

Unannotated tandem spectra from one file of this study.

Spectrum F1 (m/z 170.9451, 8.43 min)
Abundant, above 50% of base peak | 170.945
Low abundance, below 15% | 142.947
